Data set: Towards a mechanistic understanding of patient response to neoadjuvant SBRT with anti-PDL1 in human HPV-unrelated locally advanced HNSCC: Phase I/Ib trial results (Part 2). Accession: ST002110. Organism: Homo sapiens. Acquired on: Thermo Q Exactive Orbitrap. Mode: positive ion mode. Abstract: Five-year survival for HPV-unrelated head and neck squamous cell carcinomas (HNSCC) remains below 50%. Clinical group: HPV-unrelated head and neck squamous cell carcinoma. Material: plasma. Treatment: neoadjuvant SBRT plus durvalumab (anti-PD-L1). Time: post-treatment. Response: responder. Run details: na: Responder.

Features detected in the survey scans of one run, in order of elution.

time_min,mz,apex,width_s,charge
2.05,279.093,7.6e4,1,-
2.05,213.146,4.4e4,1,-
2.05,191.164,3.6e4,1,-
2.06,426.357,8.8e4,2,1
2.06,283.237,1.7e4,4,-
2.06,255.206,5.2e3,1,-
2.06,215.128,2.0e5,2,-
2.06,131.533,9.0e4,3,-
2.06,232.154,5.9e4,2,-
2.06,237.109,2.4e4,1,-
2.07,650.374,1.8e5,1,1
2.07,655.329,1.6e5,1,-
2.07,807.572,8.5e4,16,-
2.07,331.247,6.1e4,2,-
2.07,450.321,5.8e4,3,1
2.07,725.556,4.6e4,12,-
2.07,353.229,2.6e4,1,-
2.07,305.222,1.9e4,1,-
2.07,472.303,1.1e4,2,-
2.07,823.492,9.1e3,3,-
2.07,765.495,7.6e3,5,-
2.08,225.196,2.7e4,2,-
2.08,326.378,2.0e4,2,-
2.08,194.154,8.3e3,2,-
2.08,794.569,8.1e3,3,-
2.09,158.154,1.9e5,2,-
2.09,209.153,6.1e4,2,-
2.09,371.326,3.0e4,2,-
2.11,432.237,1.4e5,2,1
2.11,713.370,2.7e4,2,-
2.11,460.268,2.0e4,2,-
2.11,299.182,1.2e4,1,-
2.11,147.017,7.6e3,3,-
2.11,616.175,6.4e3,4,-
2.11,683.360,6.4e4,2,1
2.11,678.405,5.6e4,1,-
2.11,74.060,4.8e3,3,-
2.12,112.021,1.2e4,4,-
2.13,144.923,1.0e4,3,-
2.14,415.211,2.7e5,2,1
2.14,437.193,5.2e4,2,1
2.14,119.085,1.9e4,2,-
2.14,145.018,1.4e4,6,-
2.14,281.138,1.3e4,4,-
2.14,135.080,1.2e4,3,-
2.14,144.941,9.3e3,5,-
2.14,829.553,8.7e3,3,-
2.14,122.096,5.6e3,3,-
2.14,769.558,4.5e3,2,-
2.15,453.166,1.1e4,3,-
2.15,212.201,5.9e4,2,-
2.15,102.074,6.1e3,8,-
2.16,252.909,7.5e3,4,-
2.16,418.243,3.9e5,2,-
2.16,423.198,2.6e5,2,-
2.16,401.216,1.5e5,1,-
2.16,820.491,4.3e4,13,-
2.16,81.045,3.0e4,2,-
2.16,844.489,2.2e4,16,1
2.16,147.031,7.5e3,4,-
2.17,822.489,2.1e4,15,-
2.18,430.377,1.3e4,6,-
2.18,428.372,1.0e4,2,-
2.19,104.959,5.1e4,9,-
2.19,254.907,7.7e3,4,-
2.19,74.060,4.7e3,3,-
2.20,113.071,6.0e4,1,-
2.20,81.045,5.4e4,1,-
2.20,821.494,2.3e4,12,-
2.20,145.127,1.5e4,5,-
2.20,95.060,1.1e4,6,-
2.20,145.039,1.0e4,6,-
2.21,188.007,8.5e3,2,-
2.22,604.331,9.3e4,1,-
2.22,609.287,9.2e4,1,-
2.22,281.164,3.5e4,2,-
2.22,145.032,1.9e4,20,-
2.23,429.372,4.2e4,2,-
2.23,104.107,1.2e4,3,-
2.23,327.213,1.2e4,4,-
2.23,768.588,1.1e4,4,-
2.24,144.923,9.8e3,4,-
2.24,429.247,2.3e5,1,-
2.24,474.305,1.2e5,2,-
2.24,173.941,3.5e4,13,-
2.24,467.203,3.1e4,1,-
2.25,148.987,2.3e4,13,-
2.25,253.227,1.4e4,2,-
2.25,145.026,1.1e4,3,-
2.27,171.943,6.9e4,15,-
2.27,186.008,3.6e4,2,-
2.27,705.581,1.7e4,4,-
2.27,129.957,2.8e4,6,-
2.27,145.034,2.5e4,5,-
2.27,133.960,2.2e4,12,-
2.27,144.932,2.2e4,18,-
2.29,148.981,2.2e4,4,-
2.29,284.330,2.1e4,4,-
2.29,188.007,1.9e4,5,-
2.29,144.837,2.2e4,13,-
